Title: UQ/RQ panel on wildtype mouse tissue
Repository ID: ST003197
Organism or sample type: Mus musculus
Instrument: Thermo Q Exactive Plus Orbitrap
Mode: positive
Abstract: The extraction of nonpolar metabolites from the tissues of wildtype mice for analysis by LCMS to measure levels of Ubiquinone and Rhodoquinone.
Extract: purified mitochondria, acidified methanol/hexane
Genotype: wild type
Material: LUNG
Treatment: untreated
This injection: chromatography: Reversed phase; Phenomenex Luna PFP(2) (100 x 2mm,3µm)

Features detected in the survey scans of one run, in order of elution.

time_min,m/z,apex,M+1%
9.73,964.555,2.5e4,-
9.73,691.732,2.4e4,-
9.73,697.655,2.2e4,-
9.73,650.680,2.0e4,-
9.73,644.508,1.9e4,-
9.73,695.688,1.7e4,-
9.73,670.769,1.7e4,-
9.73,842.659,1.7e4,-
9.73,953.780,1.6e4,-
9.73,637.765,1.6e4,-
9.73,743.663,1.5e4,-
9.73,730.707,1.4e4,-
9.73,629.782,1.4e4,-
9.73,816.654,2.4e4,-
9.73,682.692,2.3e4,67
9.73,939.532,1.8e4,-
9.73,602.783,1.7e4,-
9.73,605.775,1.6e4,-
9.73,828.652,1.5e4,-
9.73,618.784,1.5e4,-
9.73,710.701,1.4e4,-
9.73,608.790,1.3e4,-
9.73,936.535,2.1e4,-
9.73,952.560,1.8e4,-
9.74,962.568,1.8e4,-
9.74,619.772,1.6e4,-
9.74,604.775,1.5e4,-
9.74,659.710,1.5e4,-
9.74,688.731,1.4e4,-
9.74,820.605,2.2e4,-
9.74,874.748,2.0e4,-
9.74,951.557,1.6e4,-
9.75,964.561,2.3e4,-
9.75,921.517,1.4e4,-
9.75,732.419,2.1e4,-
9.75,794.588,1.5e4,-
9.75,946.562,4.2e4,-
9.75,812.634,4.1e4,-
9.75,893.463,2.3e4,-
9.75,746.570,1.7e4,-
9.75,848.473,1.7e4,-
9.75,777.568,1.5e4,-
9.76,902.755,4.1e4,-
9.76,927.764,3.9e4,-
9.76,954.792,3.7e4,63
9.76,738.508,3.5e4,41
9.76,751.541,3.0e4,-
9.76,886.768,2.7e4,51
9.76,870.709,4.9e4,-
9.76,943.487,3.8e4,-
9.76,892.656,2.8e4,56
9.76,952.778,2.6e4,-
9.76,772.520,1.9e4,-
9.76,748.521,4.7e4,67
9.76,945.479,4.3e4,-
9.76,752.552,3.4e4,44
9.76,768.555,2.1e4,-
9.76,940.774,1.5e4,-
9.76,894.473,1.5e4,-
9.76,929.775,3.9e4,-
9.76,847.480,2.3e4,-
9.76,846.475,1.5e4,-
9.77,782.564,5.0e4,49
9.77,763.605,4.3e4,-
9.77,651.535,3.7e4,-
9.77,785.587,2.5e4,-
9.77,820.599,2.3e4,-
9.77,793.562,2.6e4,-
9.77,777.553,2.1e4,-
9.77,746.581,1.9e4,-
9.77,846.633,3.2e4,-
9.77,884.748,1.7e4,-
9.77,894.676,1.4e4,-
9.77,703.536,1.4e4,-
9.77,841.571,2.5e4,-
9.77,874.716,2.1e4,59
9.77,703.531,1.4e4,-
9.78,816.713,2.8e4,-
9.78,746.576,2.2e4,-
9.78,830.674,1.5e4,-
9.78,941.791,1.4e4,-
9.78,889.580,2.7e4,-
9.78,814.677,2.4e4,-
9.78,631.563,1.6e4,-
9.78,813.693,4.3e4,53
9.78,604.537,3.4e4,-
9.78,814.540,3.1e4,-
9.78,816.688,2.6e4,-
9.78,925.511,2.5e4,-
9.78,893.475,1.9e4,-
9.78,863.548,1.4e4,-
9.78,736.578,2.5e4,-
9.78,872.627,2.3e4,-
9.78,652.540,1.7e4,-
9.78,653.549,1.3e4,-
9.79,840.573,5.4e4,51
9.79,793.559,2.1e4,-
9.79,872.637,1.6e4,-
9.79,701.515,1.5e4,-
9.79,865.587,1.5e4,-
9.79,906.632,2.4e4,-
9.79,740.525,1.9e4,-
9.79,926.513,1.7e4,-
9.79,777.560,1.6e4,-
9.79,675.499,2.4e4,-
9.79,847.631,1.7e4,-
9.79,718.541,1.6e4,50
9.79,652.536,1.4e4,-
9.79,832.596,1.4e4,-
9.80,813.539,3.3e4,-
9.80,768.559,1.6e4,-
9.80,907.620,1.4e4,-
9.80,858.520,1.3e4,-
9.81,789.625,3.5e4,-
9.81,718.532,1.5e4,-
9.81,616.188,2.0e4,-
9.81,945.491,1.6e4,-
9.81,607.560,1.5e4,-
9.82,655.567,1.5e4,-
9.83,850.472,1.4e4,-
9.83,630.542,1.6e4,-
9.84,788.542,3.4e4,-
9.84,845.700,2.1e4,-
9.84,813.544,3.2e4,-
9.84,944.552,2.0e4,-
9.85,941.486,4.8e4,55
9.85,863.569,1.4e4,-
9.86,844.474,1.7e4,-
9.87,788.546,3.4e4,-
9.87,816.692,1.7e4,-
9.90,892.659,1.9e4,-
9.90,872.631,1.6e4,-
9.93,720.558,1.8e4,-
9.93,844.673,3.3e4,59
9.94,816.715,2.3e4,-
9.94,911.558,1.5e4,-
9.95,630.547,1.5e4,-
9.95,718.538,1.4e4,-
9.96,814.702,1.7e4,-
9.96,736.571,1.4e4,-
9.98,880.606,1.4e4,-
9.98,872.631,1.5e4,-
9.98,809.574,1.3e4,-
9.99,736.576,1.4e4,-
9.99,845.699,1.7e4,-
10.00,749.523,1.3e4,-
10.00,859.520,1.5e4,64
10.01,858.510,2.3e4,-
10.02,809.584,1.8e4,-
10.02,771.510,1.6e4,-
10.02,756.553,2.1e4,-
10.02,697.478,1.8e4,-
10.02,911.556,3.4e4,-
10.02,780.552,1.8e4,-
10.02,912.575,1.5e4,-
10.03,931.525,3.5e4,56
10.03,856.591,2.7e4,-
10.03,885.549,1.7e4,-
10.03,813.540,3.4e4,-
10.04,910.548,5.4e4,-
10.04,834.244,1.4e4,-
10.05,816.711,1.7e4,-
10.05,725.526,1.5e4,-
10.05,880.620,1.4e4,-
10.05,858.531,1.4e4,-
10.06,834.256,1.4e4,-
10.06,925.522,1.6e4,-
10.08,882.616,1.5e4,60
10.09,785.580,1.7e4,-
10.09,844.674,3.0e4,-
10.10,906.607,3.4e4,-
10.11,630.550,1.6e4,-
10.12,872.640,1.5e4,56
10.12,844.696,3.4e4,-
10.14,834.252,1.5e4,-
10.15,820.600,1.6e4,-
10.15,783.570,1.4e4,-
10.15,910.545,1.7e4,-
10.16,844.674,3.3e4,-
10.16,736.577,1.6e4,-
10.17,880.605,1.7e4,-
10.17,872.627,1.5e4,-
10.17,814.536,1.8e4,-
10.18,907.617,1.4e4,-
10.20,812.546,3.5e4,53
10.20,741.527,1.7e4,-
10.20,842.581,1.6e4,-
10.21,813.534,2.2e4,-
10.21,847.627,1.5e4,-
10.23,812.545,3.7e4,-
10.25,813.537,2.0e4,-
10.25,813.692,3.5e4,-
10.26,720.557,2.0e4,-
10.26,844.696,3.4e4,-
10.27,693.527,1.3e4,-
10.28,809.582,1.3e4,-
10.29,892.662,1.7e4,-
10.29,844.674,2.9e4,-
10.30,812.521,4.0e4,-
10.30,882.610,1.7e4,-
10.30,785.590,1.5e4,-
10.30,890.641,2.3e4,-
10.30,929.776,1.6e4,-
10.30,880.611,1.4e4,-
10.31,752.527,1.4e4,-
10.32,630.551,1.3e4,-
10.33,844.697,3.1e4,-
10.33,910.540,1.4e4,-
10.34,870.708,1.9e4,-
10.34,793.565,1.9e4,-
10.35,665.463,1.8e4,-
10.35,812.522,3.9e4,-
10.35,844.696,3.2e4,-
10.36,891.637,1.6e4,-
10.37,846.615,2.5e4,-
10.38,813.539,1.8e4,78
10.38,746.574,1.3e4,-
10.38,814.701,2.1e4,-
10.41,789.643,3.0e4,-
10.42,871.698,1.4e4,-
10.42,844.674,3.0e4,-
10.44,812.545,3.5e4,-
10.45,890.632,1.7e4,-
10.45,844.674,3.5e4,-
10.47,845.698,2.1e4,-
10.47,890.637,1.8e4,-
10.49,736.577,1.5e4,-
10.49,768.556,1.5e4,-
10.50,814.537,1.5e4,-
10.50,844.694,3.0e4,-
10.50,678.478,1.6e4,-
10.50,812.521,3.7e4,-
10.50,752.532,1.4e4,-
10.51,813.539,2.0e4,-
10.52,783.572,1.5e4,-
10.52,812.523,4.0e4,-
10.54,844.696,3.0e4,-
10.55,814.536,1.5e4,-
10.57,746.574,1.4e4,-
10.60,612.183,1.6e4,-
10.60,814.539,1.6e4,-
10.60,703.578,1.4e4,-
10.60,736.573,1.4e4,-
10.61,812.545,3.6e4,-
10.61,709.506,1.3e4,-
10.63,814.541,1.4e4,-
10.64,880.606,1.6e4,-
10.65,813.536,2.0e4,-
10.66,844.695,3.2e4,-
10.66,910.538,1.3e4,-
10.67,813.542,1.8e4,-
10.68,844.695,3.2e4,-
10.68,783.572,1.4e4,-
10.68,890.641,1.5e4,-
10.68,736.578,1.4e4,-
10.68,776.561,1.4e4,-
10.68,780.557,1.4e4,-
10.70,752.536,1.4e4,-
10.73,812.545,3.0e4,-
10.74,844.673,2.8e4,-
10.76,880.617,1.3e4,-
10.76,813.545,1.6e4,-
10.78,812.521,3.5e4,-
10.78,844.694,3.3e4,-
10.78,752.534,1.3e4,-
10.79,844.674,3.4e4,-
10.79,880.605,1.5e4,-
10.79,814.556,1.4e4,-
10.80,813.536,1.6e4,78
10.82,890.625,1.4e4,-
10.83,813.546,1.7e4,-
10.83,736.575,1.5e4,-
10.83,752.528,1.3e4,-
10.85,870.706,2.1e4,-
10.85,725.526,1.8e4,-
10.85,761.219,1.5e4,-
10.86,844.695,3.4e4,-
10.86,910.548,1.5e4,-
10.87,838.544,2.1e4,-
10.87,813.533,1.8e4,-
10.88,770.503,1.5e4,-
10.88,776.558,1.4e4,-
10.88,690.509,1.9e4,-
10.88,736.579,1.5e4,-
10.89,812.545,3.4e4,45
10.90,813.531,1.3e4,-
10.93,844.674,2.9e4,-
10.93,846.630,2.1e4,-
10.94,846.612,1.9e4,-
10.96,844.693,3.0e4,-
10.96,813.545,1.4e4,-
10.99,844.673,2.9e4,-
10.99,813.540,1.4e4,-
11.00,838.538,1.5e4,-
11.00,812.519,2.6e4,-
11.01,943.484,1.6e4,74
11.01,813.547,1.3e4,-
11.04,844.694,3.0e4,-
11.04,703.577,1.8e4,-
11.05,812.522,3.0e4,-
11.06,812.544,2.9e4,-
11.07,838.543,1.7e4,-
11.07,776.555,1.7e4,-
11.07,782.558,1.7e4,-
11.10,812.521,2.8e4,-
11.11,814.538,1.3e4,-
11.11,722.501,1.4e4,-
11.12,703.575,1.6e4,52
11.13,751.542,1.7e4,-
11.13,812.521,2.7e4,-
11.14,846.623,1.9e4,-
11.16,793.570,1.8e4,-
11.17,813.541,1.7e4,-
11.17,846.615,2.0e4,-
11.18,770.514,1.5e4,-
11.19,812.545,3.1e4,-
11.20,844.695,3.5e4,-
11.21,813.685,3.2e4,-
11.23,880.604,1.4e4,-
11.27,812.521,3.4e4,-
11.27,703.578,1.9e4,46
11.27,813.545,1.5e4,-
11.28,814.539,1.4e4,-
11.28,906.604,2.3e4,-
11.31,813.545,1.4e4,74
11.31,752.537,1.4e4,-
11.31,892.660,1.3e4,-
11.35,813.535,1.5e4,-
11.36,844.676,3.1e4,-
11.37,812.545,2.9e4,-
11.37,752.534,1.6e4,-
11.40,813.694,2.9e4,-
11.40,752.524,1.3e4,-
11.41,814.539,1.5e4,-
11.44,813.543,1.6e4,-
